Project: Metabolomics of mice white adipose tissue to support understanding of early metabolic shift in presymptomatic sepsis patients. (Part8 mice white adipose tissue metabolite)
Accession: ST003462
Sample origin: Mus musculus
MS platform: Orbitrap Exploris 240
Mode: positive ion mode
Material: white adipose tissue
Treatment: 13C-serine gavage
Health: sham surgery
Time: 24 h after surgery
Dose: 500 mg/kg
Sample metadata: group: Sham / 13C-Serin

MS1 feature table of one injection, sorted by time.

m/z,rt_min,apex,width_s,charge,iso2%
179.064,7.22,2.2e5,9,-,-
187.126,7.22,1.7e5,17,-,-
111.092,7.22,1.6e5,18,-,-
809.110,7.23,8.2e5,3,-,-
315.168,7.23,7.0e5,3,-,-
809.444,7.23,5.2e5,3,-,-
756.429,7.23,4.8e5,3,-,-
970.930,7.23,4.3e5,3,-,-
207.159,7.23,4.0e5,5,-,-
756.629,7.23,3.8e5,6,-,-
693.811,7.23,3.4e5,3,-,-
971.131,7.23,3.2e5,3,-,-
852.294,7.23,3.1e5,3,-,-
693.667,7.23,3.0e5,3,-,-
233.115,7.23,2.9e5,3,-,-
215.128,7.23,2.2e5,6,-,-
852.627,7.23,2.2e5,3,-,-
693.954,7.23,2.2e5,3,-,-
175.133,7.23,1.7e5,5,-,-
180.102,7.23,1.3e5,4,-,-
99.080,7.23,1.1e5,6,-,-
825.462,7.24,9.3e5,3,-,-
825.210,7.24,8.3e5,3,2,-
824.961,7.24,4.7e5,3,1,-
970.730,7.24,4.4e5,3,-,-
101.060,7.24,4.0e5,6,-,-
852.460,7.24,3.8e5,3,-,-
808.946,7.24,3.7e5,4,3,-
970.531,7.24,2.5e5,3,-,-
207.099,7.24,1.8e5,4,-,-
131.107,7.24,1.8e5,5,-,-
173.961,7.24,1.2e5,15,-,-
83.085,7.24,1.1e5,4,-,-
177.112,7.25,1.1e6,3,-,-
103.039,7.25,1.1e6,3,-,-
199.094,7.25,1.0e6,3,-,-
127.015,7.25,1.0e6,3,-,-
98.984,7.25,5.2e5,3,-,-
121.050,7.25,4.5e5,3,-,-
332.197,7.25,3.6e5,3,-,-
235.154,7.25,1.9e5,4,-,-
830.455,7.25,1.3e5,5,-,-
295.211,7.26,1.5e5,4,-,-
75.044,7.26,1.3e5,14,-,-
133.065,7.27,4.3e5,3,-,-
189.037,7.27,3.2e5,3,-,-
746.928,7.27,2.7e5,3,-,-
193.122,7.27,2.7e5,3,-,-
199.132,7.27,1.4e5,4,-,-
151.112,7.28,9.2e5,3,-,-
88.021,7.28,9.1e5,3,-,-
133.101,7.28,6.9e5,3,-,-
171.102,7.28,6.4e5,3,-,-
181.071,7.28,5.7e5,5,-,-
223.130,7.28,5.4e5,3,-,-
163.060,7.28,5.1e5,3,-,-
93.070,7.28,5.1e5,3,-,-
179.961,7.28,4.9e5,3,-,-
793.028,7.28,4.7e5,4,-,-
753.476,7.28,4.3e5,3,-,-
202.144,7.28,3.8e5,4,-,-
792.871,7.28,2.5e5,4,-,-
142.123,7.28,2.1e5,3,-,-
792.924,7.28,2.1e5,7,-,-
197.117,7.28,1.5e5,15,-,-
200.128,7.28,1.4e5,5,-,-
189.112,7.29,7.7e5,3,-,-
203.128,7.29,7.6e5,3,-,-
123.117,7.29,7.2e5,4,-,-
265.035,7.29,4.6e5,3,-,-
227.022,7.29,3.8e5,3,-,-
792.975,7.29,3.6e5,5,-,-
125.096,7.29,2.7e5,7,-,-
264.873,7.29,1.4e5,17,-,-
243.123,7.30,1.9e5,3,-,-
671.892,7.31,8.9e5,3,-,-
219.099,7.31,8.1e5,3,-,-
204.105,7.31,5.2e5,3,-,-
894.851,7.31,5.1e5,3,-,-
753.428,7.31,4.0e5,7,-,-
195.138,7.31,3.9e5,7,-,-
895.183,7.31,3.4e5,3,-,-
836.805,7.31,2.7e5,5,-,-
155.107,7.33,9.9e5,5,-,-
185.115,7.33,7.4e5,3,-,-
195.099,7.33,6.1e5,3,-,-
83.086,7.33,5.5e5,4,-,-
109.101,7.33,5.5e5,15,-,-
154.123,7.33,3.8e5,3,-,-
137.096,7.33,2.7e5,4,-,-
640.395,7.33,2.6e5,9,-,-
842.443,7.33,2.6e5,6,-,-
358.270,7.34,4.3e5,3,-,-
173.117,7.34,3.9e5,7,-,-
693.148,7.35,8.6e5,3,-,-
693.399,7.35,7.6e5,3,-,-
383.264,7.35,3.4e5,4,-,-
213.149,7.35,3.1e5,8,-,-
164.984,7.35,1.9e5,20,-,-
199.169,7.35,1.8e5,11,-,-
129.091,7.36,7.0e5,3,-,-
640.895,7.36,2.4e5,6,-,-
200.074,7.37,1.2e6,3,-,-
198.149,7.37,1.1e6,3,-,-
314.850,7.37,2.3e5,23,-,-
838.472,7.38,1.2e6,3,3,-
186.149,7.38,4.9e5,5,-,-
191.143,7.38,3.4e5,3,-,-
236.907,7.38,2.1e5,23,-,-
201.149,7.39,5.7e5,3,-,-
183.138,7.40,1.2e6,3,-,-
95.085,7.40,1.2e6,3,-,-
189.112,7.40,7.3e5,3,-,-
165.127,7.40,5.5e5,3,-,-
104.963,7.40,2.1e5,26,-,-
746.680,7.41,1.1e6,3,2,-
119.085,7.41,1.1e6,3,-,-
289.212,7.41,1.0e6,3,-,-
225.043,7.41,9.3e5,4,-,-
597.745,7.41,9.2e5,3,-,-
862.818,7.42,8.1e5,4,-,-
739.669,7.44,1.2e6,3,-,-
828.227,7.44,1.2e6,3,-,-
828.468,7.44,1.1e6,3,-,-
767.138,7.44,9.7e5,4,-,-
739.703,7.44,9.2e5,3,-,-
750.433,7.44,8.7e5,3,-,-
714.197,7.44,8.1e5,4,-,-
910.178,7.44,7.7e5,3,3,-
796.295,7.44,6.0e5,5,-,-
797.142,7.44,4.3e5,3,-,-
862.568,7.44,3.9e5,5,-,-
798.677,7.44,3.8e5,5,-,-
767.026,7.45,1.3e6,3,-,-
739.848,7.45,1.0e6,4,-,-
828.270,7.45,1.0e6,3,-,-
796.681,7.45,7.5e5,4,-,-
842.448,7.45,7.4e5,3,-,-
766.840,7.45,6.7e5,3,3,-
842.247,7.45,6.4e5,3,-,-
799.330,7.45,6.0e5,4,-,-
739.526,7.45,5.9e5,6,-,-
739.488,7.45,5.6e5,3,-,-
766.391,7.45,4.9e5,3,-,-
768.911,7.45,4.1e5,5,-,-
686.391,7.46,1.1e6,3,-,-
814.084,7.46,3.8e5,7,-,-
771.837,7.46,3.3e5,5,-,-
219.047,7.47,1.1e6,3,-,-
643.032,7.49,1.1e6,3,-,-
255.157,7.49,4.8e5,3,-,-
195.138,7.49,3.0e5,16,-,-
642.364,7.50,9.6e5,3,-,-
167.107,7.50,4.8e5,19,-,-
211.133,7.50,2.3e5,9,-,-
703.885,7.51,1.1e6,3,-,-
703.384,7.51,6.7e5,3,-,-
195.100,7.51,2.9e5,3,-,-
101.060,7.53,3.3e5,5,-,-
293.196,7.54,5.7e5,3,-,-
249.112,7.56,3.8e5,3,-,-
223.169,7.56,2.2e5,5,-,-
241.142,7.56,2.1e5,5,-,-
109.065,7.58,6.0e5,4,-,-
197.152,7.58,5.9e5,4,-,-
163.039,7.58,5.8e5,5,-,-
209.117,7.58,5.3e5,3,-,-
151.112,7.58,3.9e5,4,-,-
268.188,7.59,7.8e5,3,-,-
236.162,7.59,7.1e5,3,-,-
347.170,7.60,1.1e6,3,-,-
179.143,7.60,3.6e5,10,-,-
171.138,7.61,6.5e5,6,-,-
99.044,7.62,1.1e6,3,-,-
216.196,7.62,1.0e6,3,-,-
225.110,7.62,8.5e5,3,-,-
217.143,7.62,6.8e5,3,-,-
185.117,7.62,6.1e5,7,-,-
153.091,7.62,1.7e5,4,-,-
181.122,7.64,1.2e6,3,-,-
483.304,7.64,8.2e5,3,-,-
461.291,7.64,7.6e5,3,-,-
293.084,7.65,8.5e5,3,-,-
505.317,7.65,8.3e5,3,-,-
527.330,7.65,7.2e5,3,-,-
169.122,7.65,6.3e5,6,-,-
193.120,7.65,3.2e5,3,-,-
381.254,7.66,1.2e6,3,-,-
549.343,7.66,6.1e5,3,-,-
571.356,7.66,5.1e5,3,-,-
201.149,7.66,4.0e5,7,-,-
271.190,7.66,2.6e5,12,-,-
251.200,7.66,2.1e5,3,-,-
237.148,7.66,1.8e5,5,-,-
205.122,7.67,1.1e6,3,-,-
186.149,7.67,7.1e5,3,-,-
241.141,7.67,6.0e5,3,-,-
187.133,7.67,4.5e5,3,-,-
209.115,7.67,4.0e5,4,-,-
137.096,7.67,3.5e5,5,-,-
173.117,7.67,2.2e5,3,-,-
101.060,7.67,2.1e5,7,-,-
257.222,7.68,1.2e6,3,-,-
144.138,7.68,7.3e5,3,-,-
315.134,7.68,7.3e5,3,-,-
337.116,7.68,6.6e5,3,-,-
240.196,7.68,2.7e5,4,-,-
256.191,7.68,2.3e5,4,-,-
354.285,7.68,2.1e5,7,-,-
163.075,7.69,1.2e6,3,-,-
367.269,7.69,1.1e6,4,-,-
123.117,7.69,2.2e5,6,-,-
311.183,7.69,2.1e5,5,-,-
353.266,7.69,1.9e5,5,-,-
239.128,7.70,4.1e5,3,-,-
153.127,7.70,3.7e5,3,-,-
381.297,7.70,2.0e5,4,-,-
177.127,7.71,2.4e5,9,-,-
104.963,7.71,2.3e5,13,-,-
257.115,7.72,1.1e6,3,-,-
273.110,7.72,6.4e5,3,-,-
267.195,7.72,5.2e5,3,-,-
235.169,7.72,3.2e5,24,-,-
249.185,7.72,2.9e5,5,-,-
339.054,7.73,7.2e5,4,-,-
200.165,7.73,5.0e5,3,-,-
313.077,7.75,3.7e5,4,-,-
348.202,7.76,1.2e6,3,-,-
298.178,7.76,1.2e6,3,-,-
227.212,7.76,8.5e5,3,-,-
199.180,7.76,4.9e5,5,-,-
246.222,7.76,4.2e5,4,-,-
133.101,7.76,4.1e5,5,-,-
242.211,7.77,8.5e5,3,-,-
95.085,7.77,7.3e5,5,-,-
223.097,7.77,6.5e5,3,-,-
203.086,7.77,5.2e5,7,-,-
97.101,7.77,3.8e5,3,-,-
119.086,7.77,3.0e5,4,-,-
139.112,7.77,2.5e5,15,-,-
658.287,7.78,3.4e5,4,-,-
111.092,7.78,3.4e5,71,-,-
151.148,7.78,2.8e5,3,-,-
123.080,7.78,2.8e5,18,-,-
85.065,7.78,2.7e5,14,-,-
255.159,7.79,6.8e5,5,-,-
241.178,7.79,6.7e5,3,-,-
255.195,7.79,2.6e5,6,-,-
617.357,7.80,7.9e5,4,-,-
195.138,7.80,4.5e5,5,-,-
221.154,7.80,3.0e5,11,-,-
346.222,7.81,8.7e5,3,-,-
259.130,7.81,7.9e5,3,-,-
217.143,7.81,3.9e5,5,-,-
289.141,7.82,9.3e5,7,-,-
175.112,7.82,7.5e5,3,-,-
191.164,7.82,6.6e5,3,-,-
215.164,7.82,5.7e5,5,-,-
237.079,7.83,8.9e5,3,-,-
264.055,7.83,5.4e5,3,-,-
240.196,7.83,5.3e5,3,-,-
265.053,7.83,4.4e5,3,-,-
236.907,7.83,3.2e5,78,-,-
183.138,7.83,3.2e5,10,-,-
102.128,7.83,1.9e5,49,-,-
212.165,7.83,1.4e5,3,-,-
170.154,7.84,7.8e5,3,-,-
237.157,7.84,5.4e5,3,-,-
241.141,7.84,4.7e5,4,-,-
201.149,7.84,4.1e5,4,-,-
265.104,7.86,9.1e5,3,-,-
308.171,7.86,5.8e5,4,-,-
81.070,7.86,5.0e5,5,-,-
237.147,7.86,4.1e5,9,-,-
137.132,7.86,3.4e5,3,-,-
100.076,7.86,2.7e5,10,-,-
185.154,7.86,2.4e5,9,-,-
442.337,7.87,8.7e5,5,-,-
317.243,7.87,7.1e5,3,-,-
102.091,7.87,4.1e5,3,-,-
153.127,7.87,3.8e5,4,-,-
247.132,7.87,3.6e5,6,-,-
197.154,7.87,3.5e5,21,-,-
99.044,7.87,2.2e5,9,-,-
167.143,7.87,1.9e5,7,-,-
191.143,7.87,1.5e5,7,-,-
141.091,7.87,1.2e5,56,-,-
281.174,7.88,2.3e5,8,-,-
268.238,7.88,2.2e5,4,-,-
115.039,7.88,1.2e5,5,-,-
198.185,7.88,1.2e5,5,-,-
534.255,7.89,1.0e6,3,-,-
254.994,7.89,6.8e5,3,-,-
348.990,7.89,6.6e5,3,-,-
350.987,7.89,6.0e5,3,-,-
98.984,7.89,5.9e5,3,-,-
176.989,7.89,4.4e5,3,-,-
382.837,7.89,2.6e5,74,-,-
263.889,7.89,1.5e5,57,-,-
344.228,7.89,1.3e5,12,-,-
87.079,7.90,6.0e5,5,-,-
392.228,7.90,5.7e5,3,-,-
244.206,7.90,4.7e5,3,-,-
314.850,7.90,3.9e5,80,-,-
223.117,7.90,1.9e5,57,-,-
325.199,7.90,1.6e5,7,-,-
207.174,7.91,2.4e5,10,-,-
415.212,7.91,2.3e5,3,-,-
253.143,7.91,1.8e5,12,-,-
308.185,7.92,3.8e5,3,-,-
231.138,7.92,1.4e5,3,-,-
202.180,7.93,8.4e5,3,-,-
266.139,7.93,6.1e5,4,-,-
267.195,7.93,3.6e5,10,-,-
210.185,7.93,3.1e5,3,-,-
186.149,7.93,1.6e5,56,-,-
242.211,7.94,4.6e5,5,-,-
248.128,7.94,1.9e5,3,-,-
286.201,7.94,1.7e5,3,-,-
181.159,7.94,1.6e5,9,-,-
169.086,7.94,1.6e5,57,-,-
146.081,7.94,1.2e5,52,-,-
620.291,7.95,8.6e5,3,-,-
369.384,7.95,2.6e5,20,-,-
283.190,7.95,2.0e5,3,-,-
340.348,7.96,2.9e5,18,-,-
263.164,7.96,2.6e5,7,-,-
183.174,7.96,1.8e5,31,-,-
203.107,7.96,1.2e5,4,-,-
179.107,7.98,4.2e5,3,-,-
277.179,7.98,4.1e5,4,-,-
396.274,7.98,4.0e5,3,-,-
163.075,7.98,1.9e5,5,-,-
221.117,7.98,1.5e5,7,-,-
281.247,7.98,1.2e5,4,-,-
177.127,7.99,9.4e5,3,-,-
135.080,7.99,6.7e5,3,-,-
97.101,7.99,5.3e5,3,-,-
309.204,7.99,5.2e5,4,-,-
427.317,7.99,3.7e5,3,-,-
187.148,7.99,3.6e5,3,-,-
205.159,7.99,3.1e5,5,-,-
213.185,7.99,2.9e5,10,-,-
217.143,7.99,2.2e5,7,-,-
388.254,7.99,1.5e5,51,-,-
172.153,7.99,1.3e5,7,-,-
223.169,8.00,3.1e5,23,-,-
240.196,8.00,2.1e5,3,-,-
213.149,8.01,4.2e5,5,-,-
781.983,8.01,1.8e5,12,2,-
139.112,8.01,1.7e5,9,-,-
239.126,8.01,1.2e5,4,-,-
228.269,8.02,9.3e5,4,-,-
384.275,8.02,2.8e5,6,-,-
307.188,8.02,2.5e5,4,-,-
241.143,8.02,2.2e5,3,-,-
339.214,8.02,1.9e5,5,-,-
281.211,8.02,1.3e5,3,-,-
175.148,8.02,1.1e5,4,-,-
236.072,8.02,1.1e5,6,-,-
371.240,8.03,1.1e6,71,-,-
299.062,8.03,6.0e5,7,-,-
295.190,8.03,5.9e5,3,-,-
318.281,8.03,4.9e5,3,-,-
490.265,8.03,3.8e5,3,-,-
285.206,8.03,3.1e5,5,-,-
297.242,8.03,2.7e5,4,-,-
521.657,8.03,2.6e5,14,3,-
279.232,8.03,2.3e5,5,-,-
500.380,8.03,1.8e5,6,-,-
297.046,8.03,1.6e5,8,-,-
283.175,8.03,1.2e5,10,-,-
298.877,8.03,1.2e5,45,-,-
376.297,8.04,5.6e5,19,-,-
313.077,8.04,2.4e5,8,-,-
137.132,8.04,1.3e5,5,-,-
84.081,8.04,1.1e5,24,-,-
381.298,8.05,9.0e5,14,1,-
269.211,8.05,3.0e5,4,-,-
333.300,8.05,1.6e5,52,-,-
153.091,8.05,1.4e5,39,-,-
310.310,8.05,1.3e5,10,-,-
228.232,8.05,1.1e5,5,-,-
288.290,8.06,8.7e5,7,1,-
210.185,8.06,3.2e5,3,-,-
196.170,8.06,2.0e5,36,-,-
217.107,8.06,1.9e5,13,-,-
71.086,8.06,1.5e5,49,-,-
258.206,8.06,1.3e5,3,-,-
227.201,8.07,7.6e5,4,-,-
446.254,8.07,7.1e5,3,-,-
437.193,8.07,5.8e5,3,-,-
460.270,8.07,4.3e5,3,-,-
319.175,8.07,3.9e5,3,-,-
341.305,8.07,2.6e5,12,-,-
215.093,8.07,1.4e5,50,-,-
241.180,8.07,1.1e5,12,-,-
302.269,8.08,9.6e5,3,-,-
119.086,8.08,7.5e5,3,-,-
173.154,8.08,4.3e5,4,-,-
